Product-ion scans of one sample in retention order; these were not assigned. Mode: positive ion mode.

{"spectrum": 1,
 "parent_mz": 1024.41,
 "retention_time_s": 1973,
 "ions": [[648.87,7],[649.71,9],[780.72,47],[782.66,51],[788.55,14],[790.72,28],[792.58,41],[876.28,7],[882.44,9],[896.73,10],[914.80,8],[924.46,15],[949.42,9],[951.49,8],[955.90,11],[956.58,100],[966.65,16],[994.12,21],[1004.53,6],[1005.23,13],[1010.20,8],[1024.66,5]]}

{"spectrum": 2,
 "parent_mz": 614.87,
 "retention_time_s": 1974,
 "ions": [[254.95,6],[256.79,2],[264.81,4],[372.75,2],[380.93,16],[382.89,18],[430.81,6],[486.86,16],[488.74,77],[496.81,34],[498.83,100],[546.76,96],[556.68,19],[599.65,4]]}

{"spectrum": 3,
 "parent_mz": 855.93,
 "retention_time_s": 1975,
 "ions": [[585.58,22],[599.82,24],[604.17,18],[613.75,30],[669.98,19],[700.53,16],[711.89,19],[727.96,25],[739.89,34],[767.71,17],[795.64,17],[797.60,35],[799.73,30],[817.33,100],[826.43,86],[827.16,16],[832.93,20],[835.58,42],[836.86,27],[837.81,39],[841.23,68],[855.63,48]]}

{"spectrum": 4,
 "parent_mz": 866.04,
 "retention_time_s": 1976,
 "ions": [[582.78,100],[583.69,6],[723.79,49],[724.44,45],[807.99,3],[846.78,81],[857.24,3],[865.79,22]]}

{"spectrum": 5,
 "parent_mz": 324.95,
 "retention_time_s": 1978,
 "ions": [[196.73,3],[198.86,6],[206.87,100],[208.85,92],[256.81,87]]}

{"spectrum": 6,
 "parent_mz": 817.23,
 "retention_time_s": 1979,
 "ions": [[519.27,49],[543.63,42],[588.77,27],[666.76,72],[688.91,42],[690.01,64],[690.91,48],[698.94,38],[700.85,33],[716.97,41],[732.22,41],[748.73,69],[749.65,63],[758.93,37],[768.63,28],[778.63,35],[789.74,57],[798.25,37],[808.34,35],[811.92,32],[813.15,56],[816.90,100]]}

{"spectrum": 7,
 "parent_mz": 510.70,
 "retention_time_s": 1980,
 "ions": [[248.23,12],[249.20,3],[325.08,2],[374.95,4],[382.79,23],[384.77,39],[385.41,9],[390.87,3],[392.94,34],[394.95,25],[398.39,6],[443.13,100],[453.17,15]]}

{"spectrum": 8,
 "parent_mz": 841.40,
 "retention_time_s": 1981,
 "ions": [[468.53,2],[502.88,3],[543.42,2],[544.37,6],[585.83,5],[617.28,2],[618.34,2],[619.38,13],[722.83,3],[725.51,4],[730.32,6],[765.30,8],[767.86,4],[772.64,4],[782.66,8],[783.61,5],[802.96,3],[812.11,10],[822.03,7],[822.92,3],[826.53,16],[841.31,100]]}

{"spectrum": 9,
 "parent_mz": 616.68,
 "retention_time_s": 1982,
 "ions": [[256.86,4],[372.82,4],[374.76,7],[380.82,7],[382.99,19],[385.06,7],[404.78,2],[430.87,3],[433.02,4],[488.83,24],[490.30,8],[490.91,87],[496.83,4],[498.73,61],[500.66,89],[548.75,100],[556.86,6],[558.73,16],[616.89,2]]}

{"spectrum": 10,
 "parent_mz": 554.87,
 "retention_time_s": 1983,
 "ions": [[299.17,4],[313.33,17],[314.30,19],[315.24,4],[321.09,4],[360.41,5],[380.78,5],[390.99,4],[395.21,4],[427.34,5],[428.88,69],[429.57,8],[438.46,9],[439.17,90],[463.98,4],[467.28,4],[472.89,9],[486.97,100],[497.06,12],[518.80,12],[524.94,8],[554.73,15]]}

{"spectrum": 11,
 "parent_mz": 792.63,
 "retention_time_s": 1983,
 "ions": [[548.84,8],[558.67,9],[560.72,3],[606.78,5],[608.75,5],[616.75,4],[618.81,2],[664.67,10],[666.71,56],[672.68,5],[674.78,46],[676.66,46],[709.92,2],[724.67,100],[732.70,12],[734.68,25],[752.95,3],[756.62,2],[763.86,2],[773.17,13],[774.83,2],[777.08,2]]}

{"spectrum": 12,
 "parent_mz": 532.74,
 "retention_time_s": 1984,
 "ions": [[254.73,20],[321.09,12],[350.46,22],[357.40,11],[374.98,31],[388.17,52],[397.06,17],[407.06,14],[415.22,94],[415.96,24],[417.00,100],[443.46,19],[464.95,19],[470.49,11],[473.21,10],[474.33,66],[477.32,12],[487.84,20],[496.72,32],[499.59,21],[502.77,14],[532.66,99]]}

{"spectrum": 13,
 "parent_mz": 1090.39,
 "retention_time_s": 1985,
 "ions": [[780.52,5],[788.64,4],[953.94,4],[962.58,7],[964.38,6],[978.25,2],[980.26,100],[981.09,21],[1002.18,5],[1022.54,13],[1031.01,6],[1060.41,5],[1061.38,3],[1071.17,3]]}

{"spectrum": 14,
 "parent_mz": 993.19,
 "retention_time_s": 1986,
 "ions": [[788.53,16],[796.78,20],[798.67,30],[809.78,13],[829.45,13],[834.44,12],[843.25,26],[844.60,14],[846.62,63],[847.26,41],[915.24,15],[919.55,68],[924.66,12],[933.23,11],[938.57,14],[939.21,16],[954.53,30],[959.14,13],[963.31,34],[964.62,11],[973.69,100],[980.96,15]]}

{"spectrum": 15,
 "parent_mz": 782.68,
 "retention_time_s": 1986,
 "ions": [[430.74,2],[432.97,5],[546.91,10],[548.66,11],[550.94,13],[606.71,3],[653.43,2],[662.63,8],[664.78,66],[666.66,100],[722.80,10],[724.61,43],[762.86,3],[774.38,4],[783.03,6]]}

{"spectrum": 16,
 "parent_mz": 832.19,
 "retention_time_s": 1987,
 "ions": [[434.95,33],[440.37,25],[499.70,44],[543.58,48],[575.68,39],[631.50,59],[632.72,49],[633.52,32],[658.34,68],[701.84,60],[702.75,25],[716.73,56],[746.67,100],[747.55,31],[765.43,59],[771.86,55],[774.03,46],[803.01,79],[812.03,82],[813.92,31],[820.70,57],[831.87,86]]}

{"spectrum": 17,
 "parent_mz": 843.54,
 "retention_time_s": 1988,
 "ions": [[544.37,2],[559.91,17],[560.57,88],[561.18,20],[588.34,4],[615.78,4],[619.05,5],[620.51,4],[649.29,2],[701.89,100],[716.37,2],[727.71,5],[759.67,3],[773.88,2],[790.66,4],[797.81,2],[819.97,5],[823.85,2],[825.23,4],[837.04,7],[843.51,31]]}

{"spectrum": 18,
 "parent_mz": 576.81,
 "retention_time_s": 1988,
 "ions": [[217.07,18],[367.41,6],[374.63,8],[385.04,5],[390.89,7],[393.00,9],[441.13,20],[448.92,18],[450.86,24],[456.87,5],[458.34,14],[458.98,10],[460.79,20],[489.59,20],[504.62,11],[508.91,100],[517.02,21],[518.77,27],[538.78,7],[549.50,5],[557.33,13],[576.76,62]]}

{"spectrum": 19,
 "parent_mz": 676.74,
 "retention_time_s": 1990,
 "ions": [[430.77,3],[432.83,8],[441.03,3],[442.92,8],[490.87,2],[492.88,8],[499.12,2],[548.76,18],[550.75,38],[556.57,6],[558.75,56],[560.78,64],[608.67,100],[609.33,3],[613.23,2],[616.81,4],[618.79,13],[665.42,4]]}

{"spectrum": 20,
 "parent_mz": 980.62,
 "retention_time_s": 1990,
 "ions": [[604.63,11],[746.17,32],[778.52,13],[784.64,55],[786.69,100],[792.66,26],[794.13,14],[794.82,49],[796.63,51],[802.64,16],[804.59,13],[832.07,27],[837.12,10],[866.64,36],[905.99,18],[907.78,17],[912.26,13],[922.94,14],[931.97,12],[934.75,12],[935.57,12],[962.06,20]]}

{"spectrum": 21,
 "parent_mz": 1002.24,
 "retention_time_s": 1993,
 "ions": [[627.01,100],[768.11,38],[790.76,25],[808.80,29],[812.90,36],[844.16,29],[855.72,50],[860.00,31],[874.48,60],[881.54,24],[887.64,26],[903.09,100],[917.60,78],[928.36,59],[936.35,48],[944.21,44],[946.77,54],[972.19,33],[978.87,24],[982.02,70],[985.95,41],[1001.95,25]]}

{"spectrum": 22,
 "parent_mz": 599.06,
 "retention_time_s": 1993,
 "ions": [[203.17,6],[289.18,29],[315.31,12],[421.31,6],[430.72,6],[471.31,9],[472.99,100],[478.81,12],[483.39,37],[507.81,16],[516.76,29],[517.75,23],[528.00,9],[529.61,18],[530.67,21],[531.42,17],[541.58,10],[553.83,6],[563.67,30],[581.27,13],[583.15,13],[598.66,15]]}

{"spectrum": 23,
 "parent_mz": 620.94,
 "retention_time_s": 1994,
 "ions": [[250.81,3],[256.66,4],[266.64,5],[376.76,5],[383.03,4],[384.87,18],[386.83,15],[411.63,3],[434.91,6],[492.78,55],[494.83,96],[500.85,17],[502.79,100],[503.50,5],[504.71,40],[552.86,86],[560.78,9],[562.59,39],[575.53,4],[591.00,5],[601.27,5],[620.68,32]]}

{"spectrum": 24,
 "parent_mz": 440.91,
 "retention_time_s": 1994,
 "ions": [[206.89,41],[208.83,22],[257.00,4],[312.87,3],[314.95,11],[322.75,12],[324.85,29],[372.78,100],[380.80,6],[383.01,27]]}

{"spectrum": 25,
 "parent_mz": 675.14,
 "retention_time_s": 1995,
 "ions": [[430.93,6],[432.88,3],[439.00,4],[440.77,6],[442.75,11],[488.74,4],[490.77,5],[546.90,19],[548.76,62],[554.80,6],[556.86,45],[558.70,84],[559.38,5],[606.71,100],[607.40,4],[614.98,5],[616.55,22],[645.91,3],[675.31,4]]}

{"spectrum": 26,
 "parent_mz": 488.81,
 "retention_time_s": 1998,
 "ions": [[198.94,13],[254.83,35],[256.84,23],[327.00,7],[349.43,4],[370.77,11],[371.41,50],[372.80,100],[378.52,3],[385.36,5],[401.33,3],[404.32,2],[420.83,3],[429.28,14],[430.28,8],[431.13,40],[432.50,3],[443.32,13],[452.36,5],[471.05,4],[471.66,8],[488.67,19]]}

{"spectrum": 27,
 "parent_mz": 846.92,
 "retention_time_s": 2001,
 "ions": [[439.47,20],[592.71,24],[612.55,45],[652.41,56],[719.30,29],[720.50,58],[726.87,49],[729.15,50],[730.90,100],[746.09,53],[772.91,25],[778.78,54],[788.88,70],[791.44,21],[798.92,22],[812.99,29],[817.07,43],[826.51,31],[827.49,37],[832.62,24],[834.54,45],[838.19,75]]}

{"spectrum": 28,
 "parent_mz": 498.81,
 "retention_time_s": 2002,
 "ions": [[254.84,5],[256.85,8],[265.02,8],[266.95,5],[370.87,8],[372.76,39],[380.84,44],[382.82,100],[430.69,68],[440.85,11]]}

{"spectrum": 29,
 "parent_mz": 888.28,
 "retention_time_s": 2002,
 "ions": [[604.85,100],[605.77,9],[745.72,52],[746.39,34],[747.02,4],[794.23,2],[829.82,4],[832.86,2],[844.96,2],[858.88,3],[869.92,4]]}

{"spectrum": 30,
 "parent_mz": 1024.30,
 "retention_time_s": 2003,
 "ions": [[778.62,11],[780.63,41],[782.76,35],[790.71,34],[792.69,47],[896.21,7],[910.71,9],[913.38,10],[924.14,15],[925.02,9],[949.46,8],[950.45,35],[955.89,9],[956.63,100],[966.47,18],[969.60,11],[994.25,21],[995.10,7],[1006.13,9],[1007.03,8],[1010.22,8],[1012.37,13]]}

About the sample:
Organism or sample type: Actaea racemosa
Instrument: LTQ XL
Preparation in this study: Plant material and supplements extracted; some extracts fractionated by water-methanol steps; analysed by LC-MS/MS on an LTQ XL.
Material: seed extract
Study: Analysis of botanicals and botanical supplements by LC-MS/MS-based molecular networking: approaches for annotating plant metabolites and authentication
